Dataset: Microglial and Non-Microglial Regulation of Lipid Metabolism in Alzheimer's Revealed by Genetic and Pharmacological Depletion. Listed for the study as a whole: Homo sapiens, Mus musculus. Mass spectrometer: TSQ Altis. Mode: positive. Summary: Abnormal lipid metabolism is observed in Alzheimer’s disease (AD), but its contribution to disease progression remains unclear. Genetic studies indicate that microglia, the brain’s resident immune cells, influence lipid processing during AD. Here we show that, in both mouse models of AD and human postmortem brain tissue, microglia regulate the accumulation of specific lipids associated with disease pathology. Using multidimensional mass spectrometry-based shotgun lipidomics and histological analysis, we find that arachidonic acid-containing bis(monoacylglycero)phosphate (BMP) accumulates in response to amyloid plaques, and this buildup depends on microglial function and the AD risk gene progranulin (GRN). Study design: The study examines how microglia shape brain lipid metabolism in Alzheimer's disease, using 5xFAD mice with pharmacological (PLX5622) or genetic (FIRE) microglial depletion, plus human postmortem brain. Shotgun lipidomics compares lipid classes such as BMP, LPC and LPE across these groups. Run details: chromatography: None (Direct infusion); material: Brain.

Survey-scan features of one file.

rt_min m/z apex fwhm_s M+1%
0.04 700.4 5.4e5 6 -
0.08 509.3 7.0e5 3 -
0.10 764.1 4.3e5 4 -
0.11 911.6 3.9e5 6 -
0.12 584.2 5.0e5 18 -
0.12 613.0 4.7e5 5 -
0.13 522.8 4.2e5 5 -
0.14 553.5 4.5e5 10 -
0.15 712.0 4.6e5 4 -
0.15 890.0 4.1e5 7 -
0.16 661.7 5.2e5 6 -
0.16 504.9 4.1e5 8 -
0.16 699.9 3.9e5 4 -
0.17 724.1 4.1e5 7 -
0.17 670.7 3.9e5 15 -
0.17 720.9 3.9e5 12 -
0.18 813.8 4.9e5 10 -
0.18 902.5 4.5e5 14 90
0.18 868.1 4.5e5 12 -
0.18 932.3 4.3e5 14 -
0.18 567.7 4.1e5 3 -
0.18 928.2 4.0e5 10 -
0.18 571.4 7.5e5 20 -
0.18 894.5 6.9e5 10 -
0.18 605.3 6.0e5 4 -
0.18 905.4 4.9e5 7 -
0.18 886.0 4.9e5 8 -
0.18 655.5 4.8e5 19 -
0.18 641.2 4.6e5 8 -
0.18 513.8 4.5e5 3 -
0.18 722.8 4.4e5 4 -
0.18 754.1 4.1e5 7 -
0.18 996.9 4.0e5 4 -
0.18 583.4 4.0e5 9 -
0.18 873.2 3.9e5 11 -
0.19 774.4 1.2e6 8 -
0.19 778.4 8.5e5 6 -
0.19 802.5 7.9e5 14 -
0.19 773.4 7.7e5 4 -
0.19 815.2 7.5e5 2 -
0.19 892.4 6.7e5 11 -
0.19 827.4 6.4e5 8 -
0.19 744.5 6.1e5 14 -
0.19 934.5 6.1e5 14 -
0.19 910.4 6.0e5 7 -
0.19 942.5 6.0e5 7 -
0.19 868.9 5.6e5 5 -
0.19 872.4 5.5e5 13 86
0.19 829.4 5.5e5 13 -
0.19 924.4 5.4e5 6 75
0.19 996.3 5.3e5 11 -
0.19 998.4 5.2e5 7 -
0.19 651.7 4.9e5 6 -
0.19 620.6 4.7e5 4 -
0.19 606.8 4.7e5 8 -
0.19 725.3 4.7e5 7 -
0.19 709.1 4.7e5 5 -
0.19 944.4 4.7e5 4 -
0.19 983.4 4.7e5 19 -
0.19 644.7 4.5e5 15 -
0.19 962.3 4.4e5 18 -
0.19 916.4 4.4e5 13 87
0.19 688.0 4.4e5 4 -
0.19 931.3 4.4e5 10 -
0.19 650.8 4.4e5 5 -
0.19 749.8 4.3e5 12 -
0.19 684.4 4.3e5 15 -
0.19 511.3 4.3e5 15 -
0.19 976.8 4.2e5 7 -
0.19 912.0 4.2e5 7 -
0.19 975.4 4.2e5 19 -
0.19 958.5 4.2e5 13 -
0.19 690.3 4.1e5 14 -
0.19 980.6 4.0e5 11 -
0.19 648.8 4.0e5 11 -
0.19 949.0 4.0e5 6 -
0.19 875.2 3.9e5 10 -
0.20 694.4 1.3e6 14 -
0.20 798.4 1.3e6 9 -
0.20 790.5 1.0e6 4 -
0.20 820.5 9.9e5 7 -
0.20 573.5 9.7e5 14 -
0.20 776.5 9.4e5 6 -
0.20 824.5 9.1e5 5 83
0.20 764.4 8.3e5 9 -
0.20 805.4 8.2e5 7 -
0.20 852.4 8.1e5 13 85
0.20 840.5 7.9e5 10 80
0.20 722.4 7.7e5 14 71
0.20 757.4 7.7e5 3 -
0.20 529.0 7.6e5 7 -
0.20 796.5 7.3e5 6 -
0.20 846.4 7.3e5 7 -
0.20 752.7 7.2e5 2 -
0.20 523.2 7.2e5 4 -
0.20 844.5 7.0e5 7 -
0.20 635.4 6.7e5 3 -
0.20 858.5 6.7e5 7 -
0.20 508.8 6.6e5 7 -
0.20 826.7 6.6e5 4 -
0.20 676.4 6.5e5 20 -
0.20 611.2 6.5e5 4 -
0.20 565.2 6.5e5 14 -
0.20 548.4 6.5e5 15 -
0.20 708.3 6.3e5 4 -
0.20 748.3 6.1e5 4 -
0.20 627.4 6.0e5 15 -
0.20 615.5 6.0e5 11 -
0.20 696.5 5.9e5 13 -
0.20 673.9 5.9e5 4 -
0.20 712.5 5.7e5 13 -
0.20 624.4 5.7e5 9 -
0.20 516.9 5.7e5 7 -
0.20 640.5 5.6e5 9 -
0.20 899.5 5.6e5 12 -
0.20 912.5 5.6e5 41 -
0.20 932.6 5.5e5 4 -
0.20 811.3 5.5e5 3 -
0.20 577.2 5.4e5 8 -
0.20 857.5 5.3e5 5 -
0.20 595.6 5.3e5 9 -
0.20 856.5 5.3e5 14 -
0.20 989.5 5.2e5 26 88
0.20 665.0 5.2e5 4 -
0.20 969.5 5.2e5 11 75
0.20 891.4 5.2e5 19 -
0.20 977.3 5.1e5 3 -
0.20 994.6 5.1e5 12 91
0.20 673.3 5.1e5 13 -
0.20 729.4 5.0e5 8 -
0.20 608.4 4.9e5 4 -
0.20 521.6 4.9e5 4 -
0.20 541.8 4.8e5 5 -
0.20 591.7 4.7e5 4 -
0.20 622.4 4.5e5 12 -
0.20 598.9 4.4e5 6 -
0.20 568.4 4.4e5 13 -
0.20 616.9 4.3e5 7 -
0.20 959.4 4.3e5 10 -
0.20 551.4 4.3e5 21 -
0.20 943.1 4.1e5 11 -
0.20 530.9 4.1e5 7 -
0.20 542.8 4.1e5 3 -
0.21 633.4 1.1e6 13 -
0.21 783.5 1.0e6 11 -
0.21 631.2 1.0e6 4 -
0.21 700.5 8.7e5 12 -
0.21 571.7 7.7e5 2 -
0.21 868.5 7.3e5 9 -
0.21 884.0 7.2e5 3 -
0.21 550.9 7.0e5 8 -
0.21 505.3 6.8e5 5 -
0.21 541.2 6.7e5 8 -
0.21 668.8 6.6e5 4 -
0.21 843.7 6.4e5 3 -
0.21 554.8 5.9e5 4 -
0.21 685.7 5.9e5 13 -
0.21 568.7 5.7e5 4 -
0.21 619.3 5.6e5 15 -
0.21 585.1 5.6e5 9 -
0.21 711.5 5.5e5 11 -
0.21 591.0 5.3e5 8 -
0.21 597.9 5.0e5 4 -
0.21 628.5 5.0e5 4 -
0.21 861.6 5.0e5 10 -
0.21 543.9 4.9e5 8 -
0.21 592.4 4.9e5 13 -
0.21 713.4 4.8e5 18 -
0.21 875.7 4.8e5 17 -
0.21 521.1 4.8e5 12 -
0.21 904.5 4.6e5 12 -
0.21 504.3 4.6e5 12 -
0.21 648.3 4.5e5 7 -
0.21 951.8 4.4e5 16 86
0.21 553.9 4.4e5 5 -
0.21 626.5 4.2e5 31 -
0.21 710.8 4.0e5 3 -
0.21 566.3 3.9e5 6 -
0.21 666.3 3.8e5 12 -
0.22 864.6 5.3e5 13 -
0.22 662.9 4.5e5 4 -
0.22 557.8 4.4e5 8 -
0.23 613.7 5.4e5 6 -
0.23 613.0 5.0e5 5 -
0.23 945.3 5.0e5 6 -
0.24 574.8 5.9e5 5 -
0.24 839.8 5.1e5 5 -
0.24 994.2 4.2e5 13 -
0.25 881.8 4.4e5 7 -
0.25 929.2 4.4e5 6 -
0.25 652.6 4.1e5 4 -
0.26 605.4 6.0e5 31 -
0.26 798.0 5.8e5 4 -
0.26 714.6 4.8e5 39 -
0.26 600.8 4.6e5 11 -
0.27 632.5 5.7e5 17 -
0.27 561.4 4.9e5 15 -
0.27 551.2 4.7e5 3 -
0.27 686.8 4.6e5 14 -
0.27 823.0 4.3e5 3 -
0.27 755.1 4.2e5 4 -
0.27 541.4 4.1e5 12 -
0.28 691.5 4.9e5 24 -
0.28 814.8 4.9e5 4 -
0.28 911.4 4.4e5 12 -
0.28 697.4 4.3e5 28 -
0.28 591.4 4.1e5 14 -
0.28 879.2 3.9e5 3 -
0.28 628.4 3.9e5 14 -
0.28 519.2 5.2e5 16 -
0.28 514.3 4.4e5 17 -
0.28 655.1 4.2e5 5 -
0.28 981.5 4.2e5 10 -
0.28 913.7 3.9e5 15 -
0.28 565.5 3.9e5 3 -
0.29 705.2 5.9e5 10 -
0.29 689.6 5.0e5 5 -
0.29 733.5 5.0e5 23 -
0.29 909.4 4.5e5 291 -
0.29 659.3 4.4e5 5 -
0.29 773.1 4.3e5 5 -
0.29 676.7 4.1e5 5 -
0.29 518.8 4.0e5 5 -
0.30 543.3 6.6e5 14 -
0.30 585.6 5.8e5 12 -
0.30 557.6 5.7e5 18 -
0.30 525.0 4.8e5 4 -
0.30 755.5 4.7e5 6 -
0.30 938.5 4.2e5 43 -
0.30 906.3 3.9e5 10 -
0.31 588.9 7.6e5 7 -
0.31 821.5 6.0e5 11 -
0.31 997.5 4.7e5 4 -
0.31 869.7 4.5e5 6 -
0.31 542.3 4.0e5 13 -
0.31 951.3 4.0e5 5 -
0.32 572.9 5.9e5 6 -
0.32 513.1 5.8e5 13 -
0.32 554.9 4.9e5 8 -
0.32 727.5 4.9e5 14 -
0.32 732.3 4.7e5 9 -
0.32 955.1 4.4e5 3 -
0.32 627.6 4.3e5 6 -
0.32 966.7 4.1e5 9 -
0.32 599.8 4.0e5 3 -
0.32 957.5 3.9e5 10 -
0.32 533.5 3.9e5 29 -
0.33 645.4 7.3e5 11 -
0.33 593.2 5.2e5 28 -
0.33 643.5 5.2e5 21 -
0.33 846.0 4.9e5 15 -
0.33 658.5 4.9e5 29 -
0.33 688.7 4.8e5 8 -
0.33 828.6 4.7e5 10 -
0.33 918.3 4.6e5 11 -
0.33 613.0 6.5e5 5 -
0.33 509.1 6.1e5 21 -
0.33 659.5 4.9e5 2 -
0.33 576.8 4.7e5 7 -
0.33 702.0 4.6e5 5 -
0.33 656.7 4.5e5 4 -
0.33 717.2 4.0e5 3 -
0.34 852.1 4.0e5 4 -
0.36 847.9 5.0e5 4 -
0.36 659.3 4.0e5 14 -
0.38 850.8 4.1e5 3 -
0.38 713.7 4.0e5 14 -
0.38 591.3 4.3e5 30 -
0.40 740.6 1.2e6 5 -
0.40 785.9 5.6e5 8 -
0.40 586.8 4.2e5 9 -
0.40 599.6 3.8e5 5 -
0.41 699.9 4.8e5 15 -
0.42 931.5 6.5e5 6 -
0.42 953.2 4.4e5 5 -
0.43 585.4 4.8e5 9 -
0.43 515.4 4.7e5 22 -
0.43 760.4 2.4e6 3 -
0.43 689.4 5.7e5 36 -
0.43 716.4 4.1e5 5 -
0.44 683.3 4.0e5 15 -
0.45 677.4 4.9e5 17 -
0.45 896.4 4.4e5 30 -
0.45 798.8 3.9e5 5 -
0.48 550.3 5.5e5 20 -
0.48 748.5 3.9e5 291 -
0.49 631.7 4.7e5 6 -
0.49 686.0 4.1e5 3 -
0.49 571.7 5.2e5 6 -
0.49 644.4 4.1e5 34 -
0.50 713.4 5.2e5 17 -
0.50 504.9 4.4e5 12 -
0.50 584.9 4.0e5 15 -
0.50 637.0 3.8e5 11 53
0.51 740.7 6.7e5 4 -
0.51 758.1 5.0e5 3 -
0.51 764.9 4.7e5 14 -
0.51 600.3 4.7e5 30 -
0.51 584.4 4.1e5 9 -
0.51 591.8 4.0e5 7 -
0.51 823.1 3.9e5 6 -
0.51 564.6 3.8e5 9 -
0.52 515.5 4.7e5 9 -
0.52 825.6 4.3e5 10 -
0.52 606.6 4.2e5 4 -
0.53 557.3 5.4e5 34 -
0.53 631.1 4.4e5 4 -
0.53 929.6 4.2e5 16 -
0.53 513.6 3.9e5 15 -
0.54 702.7 4.5e5 12 -
0.54 612.5 4.3e5 11 -
0.54 916.5 4.2e5 26 -
0.54 521.4 4.1e5 9 -
0.54 661.1 4.8e5 13 -
0.54 598.6 4.7e5 8 -
0.54 676.4 4.1e5 29 -
0.54 555.0 4.0e5 9 -
0.54 940.6 3.9e5 23 -
0.54 939.4 3.9e5 278 -
0.55 575.0 4.5e5 4 -
0.55 578.6 4.1e5 8 -
0.55 862.5 4.1e5 32 -
0.55 955.3 4.1e5 7 -
0.55 563.3 4.0e5 25 -
0.56 788.2 9.1e5 8 -
0.56 679.8 6.9e5 6 -
0.56 894.6 5.1e5 15 -
0.56 515.3 4.8e5 4 -
0.57 613.4 6.6e5 10 -
0.57 553.4 5.3e5 20 -
0.57 556.7 5.1e5 9 -
0.57 868.4 4.7e5 22 -
0.57 882.5 4.6e5 6 -
0.57 589.5 4.4e5 6 -
0.58 570.8 5.7e5 8 -
0.58 606.3 4.5e5 8 -
0.58 763.6 4.3e5 4 -
0.58 577.6 3.9e5 15 -
0.59 774.3 7.3e5 7 -
0.59 674.1 6.9e5 5 -
0.59 820.6 5.8e5 22 -
0.59 669.1 5.1e5 5 -
0.59 848.5 6.5e5 11 -
0.59 543.5 5.2e5 12 -
0.59 575.3 4.7e5 26 -
0.59 700.7 4.0e5 3 -
0.61 743.6 4.0e5 6 -
0.61 847.0 3.9e5 5 -
0.62 586.9 4.6e5 15 -
0.63 945.6 5.8e5 3 -
0.63 814.4 5.0e5 302 -
0.64 846.0 3.9e5 7 -
0.64 515.1 3.9e5 10 -
0.65 760.5 2.1e6 5 -
0.65 755.4 4.5e5 279 -
0.65 752.6 4.4e5 12 -
0.67 839.7 4.1e5 5 -
0.67 560.4 3.9e5 30 -
0.68 830.1 3.9e5 6 -
0.69 802.2 4.0e5 5 -
0.71 878.8 4.1e5 6 56
0.72 656.8 6.3e5 7 -
0.73 601.3 5.7e5 262 -
0.73 750.5 5.5e5 288 -
0.73 881.6 4.3e5 18 -
0.74 787.8 7.4e5 5 -
0.74 590.6 4.9e5 11 -
0.74 847.4 4.4e5 30 -
0.74 529.0 4.3e5 24 -
0.74 843.3 4.1e5 13 -
0.74 719.4 4.0e5 19 -
0.74 722.4 4.8e5 19 -
0.74 564.7 4.4e5 5 -
0.74 684.9 3.9e5 11 -
0.75 513.1 4.3e5 19 -
0.76 558.3 4.7e5 14 -
0.76 576.8 4.3e5 13 -
0.77 523.3 4.6e5 14 -
0.78 764.6 4.7e5 6 -
0.79 865.4 4.1e5 9 -
0.79 555.9 3.8e5 10 -
0.79 645.5 4.6e5 14 -
0.81 558.8 3.9e5 7 -
0.82 793.3 4.3e5 4 -
0.82 869.5 4.0e5 255 -
0.83 629.5 5.3e5 47 -
0.83 843.5 4.7e5 256 84
0.83 969.3 4.4e5 17 -
0.83 889.5 4.4e5 24 -
0.83 947.3 4.3e5 11 86
0.83 565.2 4.3e5 37 -
0.84 686.4 5.7e5 255 -
0.84 765.1 5.3e5 7 -
0.84 776.5 5.2e5 303 -
0.84 870.4 5.2e5 257 -
0.84 827.4 4.5e5 281 -
0.84 840.2 4.4e5 4 -
0.84 815.5 4.4e5 16 -
0.84 585.5 4.3e5 11 -
0.84 798.8 4.1e5 3 -
